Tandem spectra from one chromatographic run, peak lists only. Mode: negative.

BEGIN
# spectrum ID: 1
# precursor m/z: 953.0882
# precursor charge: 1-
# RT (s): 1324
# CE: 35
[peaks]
767.0493 (1) 909.0233 (3) 916.3835 (1) 917.0117 (14) 934.7786 (100)
END

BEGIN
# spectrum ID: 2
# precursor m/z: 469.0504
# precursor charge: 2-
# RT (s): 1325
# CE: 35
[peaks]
169.0389 (29) 170.0435 (2) 308.2713 (1) 317.0912 (6) 317.7143 (3) 384.2753 (5)
393.2160 (100) 394.0988 (2) 447.0424 (1) 459.5367 (1) 599.0790 (1) 601.0904 (1)
617.0109 (12) 618.1384 (3) 768.9464 (74) 770.0250 (27) 771.0024 (5)
END

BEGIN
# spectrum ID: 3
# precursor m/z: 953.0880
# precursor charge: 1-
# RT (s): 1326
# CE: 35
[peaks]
767.0745 (1) 908.9695 (3) 916.9642 (15) 934.7986 (100)
END

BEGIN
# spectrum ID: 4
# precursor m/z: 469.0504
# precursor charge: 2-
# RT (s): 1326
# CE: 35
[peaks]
169.0666 (31) 169.9942 (2) 308.1773 (2) 317.2735 (10) 384.1588 (7) 393.0465 (100)
393.6974 (22) 446.7552 (2) 454.4572 (2) 459.6172 (9) 598.9918 (2) 601.0101 (1)
616.9622 (14) 618.0541 (3) 768.9173 (94) 769.9669 (30)
END

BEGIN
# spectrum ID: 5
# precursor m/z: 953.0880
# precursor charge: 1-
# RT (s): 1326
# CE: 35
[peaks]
908.8007 (1) 909.9528 (3) 917.2009 (4) 917.9102 (15) 935.0257 (37) 935.8372 (100)
END

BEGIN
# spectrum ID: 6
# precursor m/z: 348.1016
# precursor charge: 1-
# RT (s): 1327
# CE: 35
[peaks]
207.1106 (100) 304.0547 (83)
END

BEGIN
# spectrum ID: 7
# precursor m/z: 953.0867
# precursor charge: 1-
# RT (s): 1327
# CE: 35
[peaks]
908.9699 (3) 916.8936 (15) 934.8344 (100)
END

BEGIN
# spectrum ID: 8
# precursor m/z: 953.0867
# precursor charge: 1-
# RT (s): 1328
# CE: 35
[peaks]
910.0363 (3) 917.7866 (18) 935.1829 (32) 935.8524 (100)
END

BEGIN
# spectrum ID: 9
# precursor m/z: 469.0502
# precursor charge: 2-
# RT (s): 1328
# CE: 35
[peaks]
169.0549 (38) 170.0989 (2) 308.1223 (1) 317.0790 (8) 384.0519 (5) 384.7068 (2)
393.0160 (97) 393.6937 (24) 446.7901 (3) 454.5460 (3) 459.6293 (14) 598.9891 (2)
601.1050 (1) 617.0506 (14) 618.0357 (3) 768.9869 (100) 769.9573 (29)
END

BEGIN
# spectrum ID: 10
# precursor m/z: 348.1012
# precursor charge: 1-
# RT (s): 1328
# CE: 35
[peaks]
207.0132 (100) 304.1589 (81)
END

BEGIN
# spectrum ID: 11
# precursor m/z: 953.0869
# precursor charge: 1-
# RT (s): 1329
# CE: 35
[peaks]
908.9045 (3) 916.8828 (15) 934.8284 (100)
END

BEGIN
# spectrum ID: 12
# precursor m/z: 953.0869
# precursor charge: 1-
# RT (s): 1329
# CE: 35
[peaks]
768.0782 (1) 909.9956 (2) 917.3165 (5) 918.0001 (14) 935.2310 (36) 935.9185 (100)
END

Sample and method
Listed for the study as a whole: Jatropha curcas, blank sample
MS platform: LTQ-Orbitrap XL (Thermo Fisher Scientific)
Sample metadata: tissue: fruit; dev stage: stage 4; organism: Jatropha curcas
Study: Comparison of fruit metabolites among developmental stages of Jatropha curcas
